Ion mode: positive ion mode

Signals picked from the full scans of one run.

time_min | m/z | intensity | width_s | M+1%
16.45 | 719.712 | 1.6e1 | 7 | -
16.45 | 710.681 | 1.5e1 | 3 | -
16.45 | 171.147 | 1.4e1 | 5 | -
16.45 | 837.582 | 1.3e1 | 3 | -
16.46 | 146.981 | 3.9e1 | 50 | -
16.46 | 273.165 | 3.3e1 | 5 | -
16.46 | 526.526 | 2.9e1 | 5 | -
16.46 | 215.127 | 2.8e1 | 33 | -
16.46 | 702.684 | 2.3e1 | 3 | -
16.46 | 217.106 | 2.0e1 | 4 | -
16.46 | 103.954 | 1.9e1 | 6 | -
16.46 | 554.434 | 1.4e1 | 6 | -
16.46 | 678.675 | 3.7e1 | 5 | -
16.46 | 688.658 | 3.4e1 | 4 | -
16.46 | 427.307 | 2.8e1 | 5 | -
16.46 | 587.527 | 2.6e1 | 6 | -
16.46 | 512.516 | 2.6e1 | 12 | -
16.46 | 559.483 | 2.5e1 | 5 | -
16.46 | 686.651 | 2.1e1 | 4 | -
16.46 | 730.722 | 1.9e1 | 6 | -
16.46 | 626.560 | 1.9e1 | 6 | -
16.46 | 573.514 | 1.8e1 | 5 | -
16.46 | 406.329 | 1.1e1 | 5 | -
16.47 | 690.691 | 3.4e1 | 10 | -
16.47 | 556.577 | 2.9e1 | 20 | -
16.47 | 399.308 | 2.4e1 | 4 | -
16.47 | 569.466 | 1.5e1 | 6 | -
16.47 | 186.979 | 9.1e0 | 4 | -
16.48 | 226.954 | 4.3e1 | 4 | -
16.48 | 664.675 | 4.2e1 | 28 | -
16.48 | 536.525 | 3.5e1 | 5 | -
16.48 | 567.560 | 3.5e1 | 9 | -
16.48 | 326.867 | 1.3e1 | 5 | -
16.48 | 274.172 | 1.2e1 | 4 | -
16.48 | 508.931 | 9.1e0 | 3 | -
16.49 | 634.630 | 5.1e1 | 4 | -
16.49 | 265.966 | 5.1e1 | 7 | -
16.49 | 638.646 | 3.9e1 | 3 | -
16.49 | 676.675 | 3.8e1 | 7 | -
16.49 | 583.594 | 3.1e1 | 5 | -
16.49 | 525.522 | 1.7e1 | 4 | -
16.49 | 145.957 | 1.2e1 | 5 | -
16.49 | 359.236 | 1.2e1 | 6 | -
16.50 | 637.653 | 3.2e1 | 14 | -
16.50 | 647.617 | 2.8e1 | 13 | -
16.50 | 401.940 | 1.4e1 | 11 | -
16.50 | 513.513 | 1.3e1 | 6 | -
16.51 | 560.521 | 3.0e1 | 3 | -
16.51 | 689.682 | 1.6e1 | 4 | -
16.51 | 147.937 | 1.2e1 | 4 | -
16.52 | 616.581 | 4.9e1 | 19 | -
16.52 | 593.576 | 4.5e1 | 26 | -
16.52 | 637.640 | 2.7e1 | 7 | -
16.52 | 598.621 | 2.5e1 | 3 | -
16.52 | 601.548 | 2.4e1 | 11 | -
16.52 | 675.650 | 2.3e1 | 14 | -
16.52 | 673.643 | 2.2e1 | 4 | -
16.52 | 1199.783 | 1.8e1 | 5 | -
16.52 | 511.506 | 1.7e1 | 3 | -
16.52 | 611.515 | 1.1e1 | 6 | -
16.52 | 102.096 | 1.1e1 | 6 | -
16.52 | 550.527 | 5.1e1 | 13 | 49
16.52 | 734.718 | 2.4e1 | 3 | -
16.52 | 430.907 | 2.3e1 | 8 | -
16.52 | 575.528 | 2.1e1 | 4 | -
16.52 | 515.350 | 1.9e1 | 5 | -
16.52 | 485.358 | 1.7e1 | 7 | -
16.52 | 136.022 | 1.6e1 | 9 | -
16.52 | 714.692 | 1.6e1 | 6 | -
16.52 | 523.506 | 1.5e1 | 4 | -
16.52 | 742.725 | 1.3e1 | 5 | -
16.52 | 259.143 | 1.3e1 | 3 | -
16.53 | 652.672 | 3.8e1 | 20 | -
16.53 | 692.691 | 3.5e1 | 7 | -
16.53 | 635.643 | 3.2e1 | 3 | -
16.53 | 558.490 | 1.9e1 | 5 | -
16.53 | 102.073 | 1.7e1 | 4 | -
16.54 | 684.642 | 2.4e1 | 6 | -
16.54 | 718.718 | 1.6e1 | 5 | -
16.54 | 732.726 | 1.5e1 | 7 | -
16.54 | 744.719 | 1.3e1 | 4 | -
16.54 | 140.996 | 1.3e1 | 4 | -
16.55 | 646.627 | 4.9e1 | 7 | -
16.55 | 581.570 | 3.4e1 | 4 | -
16.55 | 427.295 | 2.5e1 | 4 | -
16.55 | 619.443 | 1.7e1 | 4 | -
16.55 | 625.562 | 1.6e1 | 2 | -
16.55 | 397.296 | 1.5e1 | 5 | -
16.55 | 197.978 | 1.4e1 | 6 | -
16.55 | 641.581 | 1.3e1 | 7 | -
16.56 | 273.171 | 4.1e1 | 6 | -
16.56 | 586.528 | 3.6e1 | 10 | -
16.56 | 666.681 | 3.5e1 | 6 | -
16.56 | 674.651 | 3.2e1 | 6 | -
16.56 | 656.594 | 2.9e1 | 3 | -
16.56 | 700.666 | 2.8e1 | 15 | -
16.56 | 642.590 | 2.6e1 | 5 | -
16.56 | 546.496 | 2.4e1 | 6 | -
16.56 | 338.344 | 2.2e1 | 8 | -
16.56 | 518.466 | 2.0e1 | 5 | -
16.56 | 484.487 | 1.7e1 | 6 | -
16.56 | 457.286 | 1.6e1 | 5 | -
16.56 | 509.482 | 1.4e1 | 6 | -
16.56 | 516.451 | 1.0e1 | 4 | -
16.57 | 563.525 | 3.1e1 | 15 | -
16.57 | 534.485 | 2.7e1 | 3 | -
16.57 | 471.330 | 2.4e1 | 4 | -
16.57 | 185.115 | 1.3e1 | 6 | -
16.57 | 301.154 | 1.3e1 | 7 | -
16.57 | 236.986 | 1.2e1 | 3 | -
16.57 | 359.230 | 1.1e1 | 4 | -
16.57 | 526.526 | 3.7e1 | 4 | -
16.57 | 583.587 | 2.9e1 | 4 | -
16.57 | 621.622 | 2.6e1 | 6 | -
16.57 | 556.579 | 2.1e1 | 5 | -
16.57 | 573.499 | 2.0e1 | 8 | -
16.57 | 217.104 | 1.9e1 | 4 | -
16.57 | 667.693 | 1.8e1 | 6 | -
16.57 | 143.960 | 1.5e1 | 9 | -
16.57 | 304.302 | 1.2e1 | 3 | -
16.57 | 742.699 | 1.1e1 | 4 | -
16.58 | 568.577 | 5.1e1 | 6 | -
16.58 | 554.566 | 4.7e1 | 7 | -
16.58 | 676.657 | 4.2e1 | 6 | -
16.58 | 623.620 | 2.9e1 | 7 | -
16.58 | 649.648 | 2.7e1 | 7 | -
16.58 | 716.701 | 2.2e1 | 9 | -
16.58 | 569.593 | 1.6e1 | 5 | -
16.59 | 540.552 | 4.1e1 | 6 | -
16.59 | 651.660 | 3.0e1 | 7 | -
16.59 | 629.571 | 2.6e1 | 5 | -
16.59 | 661.646 | 2.6e1 | 5 | -
16.59 | 559.378 | 1.7e1 | 11 | -
16.59 | 726.681 | 1.4e1 | 4 | -
16.59 | 149.931 | 9.1e0 | 5 | -
16.60 | 616.574 | 4.6e1 | 18 | -
16.60 | 579.555 | 3.6e1 | 14 | -
16.60 | 523.494 | 2.3e1 | 5 | -
16.60 | 572.507 | 2.1e1 | 10 | -
16.60 | 383.270 | 1.9e1 | 3 | -
16.60 | 185.119 | 1.4e1 | 5 | -
16.60 | 569.868 | 1.2e1 | 4 | -
16.61 | 678.672 | 4.1e1 | 4 | -
16.61 | 566.886 | 1.1e1 | 4 | -
16.61 | 157.084 | 1.0e1 | 9 | -
16.62 | 644.617 | 3.7e1 | 9 | -
16.62 | 588.544 | 3.4e1 | 8 | -
16.62 | 691.688 | 2.4e1 | 7 | -
16.62 | 547.503 | 2.1e1 | 6 | -
16.62 | 573.405 | 1.7e1 | 3 | -
16.62 | 507.468 | 1.3e1 | 7 | -
16.62 | 569.459 | 1.3e1 | 4 | -
16.63 | 609.620 | 3.2e1 | 7 | -
16.63 | 603.568 | 2.8e1 | 5 | -
16.63 | 549.519 | 2.3e1 | 9 | -
16.63 | 696.720 | 1.2e1 | 4 | -
16.63 | 620.446 | 1.0e1 | 5 | -
16.63 | 536.516 | 5.0e1 | 9 | -
16.63 | 595.587 | 3.6e1 | 8 | -
16.63 | 430.913 | 2.8e1 | 4 | -
16.63 | 553.544 | 1.9e1 | 5 | -
16.63 | 542.564 | 1.8e1 | 4 | -
16.63 | 693.714 | 1.6e1 | 3 | -
16.63 | 326.872 | 1.5e1 | 3 | -
16.64 | 562.530 | 4.6e1 | 23 | -
16.64 | 554.557 | 4.6e1 | 15 | -
16.64 | 587.516 | 2.5e1 | 13 | -
16.64 | 112.086 | 2.3e1 | 7 | -
16.64 | 712.659 | 1.7e1 | 6 | -
16.64 | 393.291 | 1.5e1 | 3 | -
16.64 | 124.088 | 1.1e1 | 5 | -
16.64 | 501.349 | 1.1e1 | 6 | -
16.65 | 362.931 | 2.4e1 | 3 | -
16.65 | 714.679 | 1.8e1 | 8 | -
16.65 | 124.085 | 1.1e1 | 6 | -
16.66 | 660.636 | 5.1e1 | 6 | -
16.66 | 624.195 | 5.0e1 | 11 | 55
16.66 | 646.626 | 4.1e1 | 2 | -
16.66 | 399.307 | 3.4e1 | 10 | -
16.66 | 526.533 | 2.9e1 | 6 | -
16.66 | 443.328 | 2.8e1 | 7 | -
16.66 | 512.514 | 2.5e1 | 9 | -
16.66 | 182.194 | 2.3e1 | 5 | -
16.66 | 615.564 | 2.3e1 | 10 | -
16.66 | 585.506 | 1.7e1 | 5 | -
16.66 | 518.465 | 1.4e1 | 3 | -
16.66 | 747.771 | 1.0e1 | 5 | -
16.67 | 631.587 | 3.0e1 | 4 | -
16.67 | 563.532 | 2.6e1 | 5 | -
16.67 | 496.487 | 2.4e1 | 2 | -
16.67 | 597.623 | 2.3e1 | 6 | -
16.67 | 338.336 | 2.2e1 | 7 | -
16.67 | 640.203 | 2.0e1 | 2 | -
16.67 | 517.449 | 1.2e1 | 5 | -
16.68 | 636.631 | 5.0e1 | 5 | -
16.68 | 662.658 | 4.8e1 | 4 | -
16.68 | 638.656 | 4.4e1 | 10 | -
16.68 | 678.682 | 3.5e1 | 5 | -
16.68 | 537.506 | 2.9e1 | 4 | -
16.68 | 539.526 | 2.7e1 | 6 | -
